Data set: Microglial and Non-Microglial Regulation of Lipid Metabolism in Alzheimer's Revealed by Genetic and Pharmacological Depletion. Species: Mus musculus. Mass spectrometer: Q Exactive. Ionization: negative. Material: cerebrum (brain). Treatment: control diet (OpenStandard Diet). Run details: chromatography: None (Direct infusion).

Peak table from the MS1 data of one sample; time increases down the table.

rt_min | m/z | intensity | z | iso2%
3.12 | 759.433 | 3.0e4 | - | -
3.12 | 802.956 | 3.0e4 | - | -
3.13 | 721.499 | 3.5e4 | - | -
3.13 | 824.935 | 3.2e4 | - | -
3.13 | 974.916 | 3.2e4 | - | -
3.13 | 867.928 | 2.9e4 | - | -
3.13 | 700.937 | 2.7e4 | - | -
3.14 | 959.922 | 3.5e4 | - | -
3.14 | 678.463 | 3.2e4 | - | -
3.14 | 834.947 | 3.0e4 | - | -
3.14 | 638.294 | 2.6e4 | - | -
3.15 | 743.540 | 3.3e4 | - | -
3.15 | 789.525 | 3.3e4 | - | -
3.15 | 581.273 | 3.1e4 | - | -
3.15 | 827.941 | 3.1e4 | - | -
3.15 | 882.848 | 2.7e4 | - | -
3.15 | 729.560 | 2.7e4 | - | -
3.15 | 943.538 | 2.5e4 | - | -
3.15 | 892.643 | 2.4e4 | - | -
3.16 | 907.530 | 3.1e4 | - | -
3.17 | 745.556 | 3.0e4 | - | -
3.17 | 673.552 | 3.5e4 | - | -
3.17 | 610.955 | 3.3e4 | - | -
3.17 | 893.488 | 2.9e4 | - | -
3.17 | 902.950 | 2.3e4 | - | -
3.18 | 770.503 | 3.3e4 | - | -
3.18 | 914.466 | 2.9e4 | - | -
3.18 | 796.445 | 2.8e4 | - | -
3.18 | 678.402 | 2.7e4 | - | -
3.18 | 860.541 | 2.7e4 | - | -
3.18 | 737.591 | 2.3e4 | - | -
3.19 | 944.802 | 3.1e4 | - | -
3.19 | 993.421 | 2.8e4 | - | -
3.20 | 862.554 | 3.2e4 | - | -
3.21 | 750.480 | 3.3e4 | - | -
3.21 | 575.268 | 2.8e4 | - | -
3.22 | 742.383 | 3.4e4 | - | -
3.22 | 911.555 | 3.0e4 | - | -
3.22 | 958.789 | 2.7e4 | - | -
3.23 | 900.923 | 3.5e4 | - | -
3.23 | 998.867 | 3.4e4 | - | -
3.23 | 704.958 | 2.9e4 | - | -
3.23 | 604.323 | 2.7e4 | - | -
3.24 | 943.424 | 2.9e4 | - | -
3.24 | 805.470 | 2.6e4 | - | -
3.24 | 653.306 | 3.6e4 | - | -
3.24 | 585.325 | 3.3e4 | - | -
3.24 | 724.498 | 2.7e4 | - | -
3.25 | 855.499 | 3.2e4 | - | -
3.25 | 956.921 | 3.1e4 | - | -
3.26 | 762.999 | 3.6e4 | - | -
3.26 | 759.977 | 3.2e4 | - | -
3.27 | 893.427 | 3.5e4 | - | -
3.27 | 859.426 | 3.2e4 | - | -
3.27 | 850.928 | 3.0e4 | - | -
3.27 | 820.560 | 3.0e4 | - | -
3.27 | 795.570 | 2.6e4 | - | -
3.27 | 821.542 | 2.5e4 | - | -
3.28 | 768.544 | 3.6e4 | - | -
3.28 | 700.937 | 3.4e4 | - | -
3.28 | 759.535 | 3.4e4 | - | -
3.28 | 854.588 | 2.9e4 | - | -
3.29 | 700.498 | 3.3e4 | - | -
3.29 | 691.943 | 3.1e4 | - | -
3.31 | 802.956 | 3.4e4 | - | -
3.31 | 845.644 | 3.3e4 | - | -
3.31 | 825.452 | 2.9e4 | - | -
3.32 | 834.947 | 2.9e4 | - | -
3.32 | 641.537 | 2.9e4 | - | -
3.32 | 734.970 | 2.2e4 | - | -
3.33 | 585.471 | 3.4e4 | - | -
3.33 | 581.273 | 2.9e4 | - | -
3.33 | 919.835 | 2.9e4 | - | -
3.33 | 944.802 | 2.8e4 | - | -
3.33 | 789.525 | 2.6e4 | - | -
3.33 | 769.390 | 2.5e4 | - | -
3.34 | 784.484 | 3.5e4 | 2 | -
3.34 | 820.947 | 3.0e4 | - | -
3.34 | 596.469 | 2.7e4 | - | -
3.34 | 848.496 | 2.6e4 | - | -
3.34 | 943.422 | 2.4e4 | - | -
3.36 | 713.993 | 3.3e4 | - | -
3.37 | 902.951 | 3.2e4 | - | -
3.37 | 587.305 | 3.0e4 | - | -
3.38 | 704.958 | 2.3e4 | - | -
3.38 | 742.384 | 3.1e4 | - | -
3.38 | 626.444 | 2.8e4 | - | -
3.38 | 914.466 | 2.8e4 | - | -
3.38 | 644.556 | 2.6e4 | - | -
3.38 | 740.007 | 2.5e4 | - | -
3.38 | 880.568 | 2.4e4 | - | -
3.38 | 697.487 | 2.4e4 | - | -
3.39 | 779.576 | 3.5e4 | - | -
3.39 | 841.499 | 3.1e4 | - | -
3.39 | 611.285 | 3.1e4 | - | -
3.39 | 588.301 | 3.1e4 | - | -
3.39 | 893.488 | 3.0e4 | - | -
3.40 | 639.460 | 3.3e4 | - | -
3.40 | 827.941 | 2.8e4 | - | -
3.41 | 860.542 | 3.3e4 | - | -
3.41 | 558.953 | 3.3e4 | - | -
3.41 | 640.294 | 2.7e4 | - | -
3.42 | 926.424 | 3.5e4 | - | -
3.42 | 909.927 | 3.4e4 | - | -
3.43 | 956.920 | 3.2e4 | - | -
3.43 | 837.581 | 2.8e4 | - | -
3.43 | 983.916 | 2.6e4 | - | -
3.44 | 641.536 | 3.1e4 | - | -
3.44 | 823.529 | 3.0e4 | - | -
3.44 | 667.322 | 3.0e4 | - | -
3.45 | 976.421 | 3.6e4 | - | -
3.45 | 909.423 | 3.0e4 | - | -
3.45 | 862.977 | 2.8e4 | - | -
3.45 | 610.539 | 2.8e4 | - | -
3.45 | 713.492 | 3.6e4 | - | -
3.45 | 856.567 | 3.1e4 | - | -
3.46 | 862.555 | 2.8e4 | - | -
3.47 | 801.545 | 3.4e4 | - | -
3.47 | 724.447 | 3.3e4 | - | -
3.47 | 848.496 | 3.2e4 | - | -
3.47 | 892.643 | 3.0e4 | - | -
3.48 | 767.935 | 3.2e4 | - | -
3.48 | 626.444 | 2.8e4 | - | -
3.49 | 763.000 | 3.6e4 | - | -
3.49 | 630.375 | 3.0e4 | - | -
3.49 | 557.331 | 2.8e4 | - | -
3.49 | 759.465 | 2.3e4 | - | -
3.50 | 855.499 | 3.3e4 | - | -
3.50 | 681.354 | 2.8e4 | - | -
3.50 | 571.346 | 2.5e4 | - | -
3.51 | 784.484 | 3.6e4 | - | -
3.51 | 807.547 | 2.9e4 | - | -
3.51 | 736.438 | 2.8e4 | - | -
3.52 | 859.426 | 3.6e4 | 2 | -
3.52 | 868.560 | 3.2e4 | - | -
3.52 | 633.324 | 3.0e4 | - | -
3.52 | 625.292 | 3.4e4 | - | -
3.52 | 800.930 | 2.9e4 | - | -
3.53 | 774.496 | 3.2e4 | - | -
3.53 | 667.321 | 2.7e4 | - | -
3.53 | 966.849 | 2.5e4 | - | -
3.53 | 880.606 | 2.5e4 | - | -
3.53 | 781.518 | 2.3e4 | - | -
3.54 | 944.802 | 3.6e4 | - | -
3.54 | 678.463 | 3.3e4 | - | -
3.54 | 990.921 | 3.2e4 | - | -
3.54 | 845.644 | 3.1e4 | - | -
3.54 | 713.993 | 3.1e4 | - | -
3.54 | 682.475 | 3.0e4 | - | -
3.54 | 695.462 | 2.7e4 | - | -
3.54 | 615.521 | 2.6e4 | - | -
3.55 | 789.525 | 3.3e4 | - | -
3.55 | 740.008 | 3.2e4 | - | -
3.56 | 861.592 | 3.2e4 | - | -
3.56 | 911.557 | 3.1e4 | - | -
3.56 | 611.285 | 2.9e4 | - | -
3.56 | 820.560 | 2.8e4 | - | -
3.57 | 843.432 | 3.4e4 | - | -
3.57 | 902.836 | 2.7e4 | - | -
3.58 | 742.956 | 3.1e4 | - | -
3.58 | 827.941 | 2.3e4 | - | -
3.58 | 880.506 | 2.2e4 | - | -
3.59 | 721.520 | 3.5e4 | - | -
3.59 | 824.574 | 2.8e4 | - | -
3.59 | 713.492 | 2.8e4 | - | -
3.61 | 750.480 | 3.4e4 | - | -
3.61 | 856.567 | 2.7e4 | - | -
3.61 | 712.438 | 2.3e4 | - | -
3.62 | 776.435 | 3.5e4 | - | -
3.64 | 768.543 | 3.5e4 | - | -
3.64 | 560.958 | 2.7e4 | - | -
3.64 | 805.471 | 2.6e4 | - | -
3.65 | 862.555 | 2.2e4 | - | -
3.65 | 948.859 | 3.4e4 | - | -
3.66 | 956.920 | 2.2e4 | - | -
3.67 | 567.444 | 3.0e4 | - | -
3.67 | 587.500 | 2.5e4 | - | -
3.67 | 615.521 | 2.4e4 | - | -
3.68 | 759.977 | 3.5e4 | - | -
3.68 | 807.534 | 3.3e4 | - | -
3.68 | 700.498 | 3.2e4 | - | -
3.68 | 827.941 | 3.0e4 | - | -
3.69 | 909.423 | 3.5e4 | - | -
3.69 | 604.323 | 3.3e4 | - | -
3.69 | 860.540 | 2.9e4 | - | -
3.70 | 844.944 | 3.6e4 | - | -
3.70 | 855.498 | 2.8e4 | - | -
3.70 | 724.447 | 2.7e4 | - | -
3.70 | 745.555 | 2.6e4 | - | -
3.70 | 587.305 | 2.5e4 | - | -
3.70 | 795.570 | 2.5e4 | - | -
3.71 | 779.576 | 3.6e4 | - | -
3.71 | 801.545 | 3.4e4 | - | -
3.71 | 712.438 | 3.4e4 | - | -
3.71 | 917.485 | 3.3e4 | - | -
3.72 | 862.977 | 3.6e4 | - | -
3.72 | 627.451 | 2.6e4 | - | -
3.72 | 909.927 | 3.5e4 | - | -
3.72 | 774.496 | 3.3e4 | - | -
3.72 | 986.781 | 3.0e4 | - | -
3.72 | 625.292 | 3.0e4 | - | -
3.72 | 574.954 | 2.3e4 | - | -
3.72 | 902.835 | 2.3e4 | - | -
3.74 | 841.925 | 3.4e4 | - | -
3.74 | 762.999 | 2.7e4 | - | -
3.74 | 641.946 | 2.6e4 | - | -
3.74 | 750.934 | 2.6e4 | - | -
3.75 | 633.323 | 3.6e4 | - | -
3.75 | 956.921 | 2.4e4 | - | -
3.75 | 854.588 | 2.4e4 | - | -
3.76 | 626.444 | 2.9e4 | - | -
3.76 | 852.952 | 2.7e4 | - | -
3.76 | 582.281 | 2.5e4 | - | -
3.77 | 847.529 | 2.7e4 | - | -
3.78 | 820.560 | 2.8e4 | - | -
3.78 | 564.534 | 2.3e4 | - | -
3.79 | 959.419 | 3.6e4 | - | -
3.79 | 841.499 | 3.6e4 | - | -
3.79 | 998.867 | 3.5e4 | - | -
3.79 | 610.955 | 3.2e4 | - | -
3.79 | 842.544 | 2.5e4 | - | -
3.79 | 870.619 | 2.1e4 | - | -
3.80 | 681.355 | 3.0e4 | - | -
3.81 | 602.507 | 3.2e4 | - | -
3.81 | 850.521 | 3.0e4 | - | -
3.81 | 717.524 | 2.8e4 | - | -
3.81 | 990.921 | 2.7e4 | - | -
3.82 | 781.518 | 3.1e4 | - | -
3.82 | 728.510 | 2.5e4 | - | -
3.83 | 576.446 | 2.9e4 | - | -
3.83 | 824.935 | 2.6e4 | - | -
3.83 | 835.487 | 2.5e4 | - | -
3.84 | 608.950 | 3.6e4 | - | -
3.84 | 789.525 | 3.4e4 | - | -
3.84 | 721.519 | 3.0e4 | - | -
3.84 | 574.954 | 3.0e4 | - | -
3.84 | 740.007 | 2.7e4 | - | -
3.85 | 724.498 | 3.4e4 | - | -
3.85 | 667.322 | 2.5e4 | - | -
3.86 | 825.452 | 3.1e4 | - | -
3.86 | 750.934 | 3.2e4 | - | -
3.86 | 776.435 | 3.2e4 | - | -
3.86 | 610.955 | 3.2e4 | - | -
3.87 | 741.939 | 3.3e4 | - | -
3.87 | 657.532 | 3.2e4 | - | -
3.87 | 782.532 | 2.2e4 | - | -
3.88 | 734.468 | 3.4e4 | - | -
3.88 | 553.184 | 3.2e4 | - | -
3.88 | 926.424 | 2.8e4 | - | -
3.88 | 567.443 | 2.8e4 | - | -
3.88 | 848.495 | 2.7e4 | - | -
3.88 | 807.547 | 2.5e4 | - | -
3.89 | 717.938 | 3.5e4 | - | -
3.89 | 850.520 | 3.1e4 | - | -
3.89 | 769.390 | 3.0e4 | - | -
3.90 | 742.382 | 2.5e4 | - | -
3.90 | 761.949 | 2.4e4 | - | -
3.91 | 800.931 | 2.8e4 | - | -
3.91 | 676.441 | 2.6e4 | - | -
3.92 | 868.560 | 2.6e4 | - | -
3.93 | 670.957 | 3.1e4 | - | -
3.94 | 976.420 | 2.7e4 | - | -
3.96 | 862.553 | 2.9e4 | - | -
